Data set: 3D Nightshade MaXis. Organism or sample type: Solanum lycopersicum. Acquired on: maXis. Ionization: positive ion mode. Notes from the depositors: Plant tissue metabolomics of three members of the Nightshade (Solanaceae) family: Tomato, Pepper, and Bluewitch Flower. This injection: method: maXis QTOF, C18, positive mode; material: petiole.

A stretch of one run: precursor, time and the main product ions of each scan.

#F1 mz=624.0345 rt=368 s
289.944 [243]
331.953 [314]
393.969 [439]
413.976 [358]
415.970 [370]
455.986 [331]
475.994 [274]
477.986 [641]
540.006 [1433]
541.012 [256]
558.016 [644]
622.029 [10000]
624.032 [276]

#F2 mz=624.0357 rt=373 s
289.943 [212]
331.954 [262]
393.969 [360]
413.974 [307]
455.987 [342]
475.993 [435]
477.989 [624]
540.004 [1694]
558.016 [455]
622.029 [10000]
624.031 [297]

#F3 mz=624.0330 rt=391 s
289.942 [271]
331.952 [224]
351.956 [334]
373.962 [236]
393.971 [625]
413.971 [649]
415.970 [374]
455.988 [332]
457.984 [203]
475.993 [459]
477.988 [1008]
540.006 [1978]
541.005 [376]
558.015 [591]
622.029 [10000]
624.031 [364]

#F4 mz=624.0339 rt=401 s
331.953 [312]
351.961 [320]
393.970 [420]
413.978 [367]
415.971 [239]
455.981 [384]
475.992 [558]
477.988 [551]
540.005 [1450]
558.015 [665]
622.029 [10000]
624.032 [286]

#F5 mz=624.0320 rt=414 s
289.943 [231]
331.952 [242]
351.961 [219]
393.970 [436]
413.976 [231]
415.971 [221]
455.985 [458]
475.994 [298]
477.989 [676]
540.006 [1479]
541.007 [240]
558.014 [587]
622.028 [10000]
624.032 [323]

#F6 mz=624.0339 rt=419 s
125.992 [230]
331.952 [222]
333.947 [208]
353.953 [206]
393.968 [430]
395.965 [256]
413.977 [306]
415.970 [290]
455.985 [499]
475.990 [402]
477.989 [550]
478.987 [263]
540.005 [1603]
541.009 [338]
558.015 [761]
622.029 [10000]
624.032 [337]

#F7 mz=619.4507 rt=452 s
291.937 [962]
351.958 [988]
373.963 [1216]
391.973 [866]
393.968 [2827]
395.966 [962]
411.981 [758]
413.976 [981]
415.972 [834]
455.990 [1981]
475.995 [1700]
476.992 [758]
477.989 [2874]
478.985 [815]
540.006 [10000]
541.007 [1166]
558.014 [5112]
559.020 [860]

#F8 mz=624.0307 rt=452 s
289.938 [270]
351.956 [236]
393.967 [565]
413.977 [257]
415.967 [370]
455.987 [531]
475.992 [351]
477.988 [558]
540.005 [1398]
541.010 [240]
558.015 [603]
622.029 [10000]
624.032 [404]

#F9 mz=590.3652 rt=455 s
334.236 [745]
434.244 [1288]
447.216 [1288]
459.214 [875]
460.224 [1294]
461.228 [828]
487.238 [857]
505.215 [910]
530.335 [680]
531.241 [703]
533.253 [10000]
534.254 [1288]
561.261 [804]
564.228 [1182]
565.280 [1099]
566.273 [644]
590.366 [638]

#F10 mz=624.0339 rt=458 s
125.993 [212]
331.953 [266]
393.970 [287]
413.977 [239]
415.972 [239]
455.985 [436]
475.991 [379]
477.988 [592]
540.005 [1173]
547.230 [268]
558.016 [543]
622.028 [10000]
624.033 [359]

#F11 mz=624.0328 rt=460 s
393.973 [392]
413.976 [257]
455.985 [264]
477.988 [381]
540.005 [1322]
541.011 [208]
558.014 [529]
622.028 [10000]
624.030 [317]

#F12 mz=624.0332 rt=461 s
331.952 [305]
393.970 [289]
415.971 [244]
455.987 [459]
475.993 [280]
477.989 [734]
540.004 [1415]
558.015 [469]
621.269 [648]
622.028 [10000]
622.271 [310]
624.033 [210]

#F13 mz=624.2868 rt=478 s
331.955 [355]
373.964 [313]
393.969 [697]
413.974 [463]
415.971 [336]
455.987 [517]
475.995 [353]
477.988 [580]
535.262 [295]
540.005 [2017]
541.006 [360]
545.256 [854]
558.016 [488]
573.248 [369]
605.274 [471]
606.274 [292]
622.028 [10000]
624.289 [1005]

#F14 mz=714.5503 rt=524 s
107.088 [422]
121.103 [620]
245.223 [936]
250.252 [1279]
262.251 [10000]
263.253 [1818]
264.266 [422]
272.258 [750]
280.263 [1440]
504.475 [717]
516.474 [757]
517.479 [586]
534.485 [780]
696.536 [597]

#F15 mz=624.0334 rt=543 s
269.934 [234]
289.943 [248]
290.928 [223]
331.954 [364]
351.957 [308]
353.956 [237]
393.969 [492]
395.965 [226]
413.977 [253]
415.973 [270]
455.988 [285]
475.993 [449]
477.985 [1177]
540.006 [2001]
541.008 [354]
558.016 [679]
622.029 [10000]
624.038 [411]
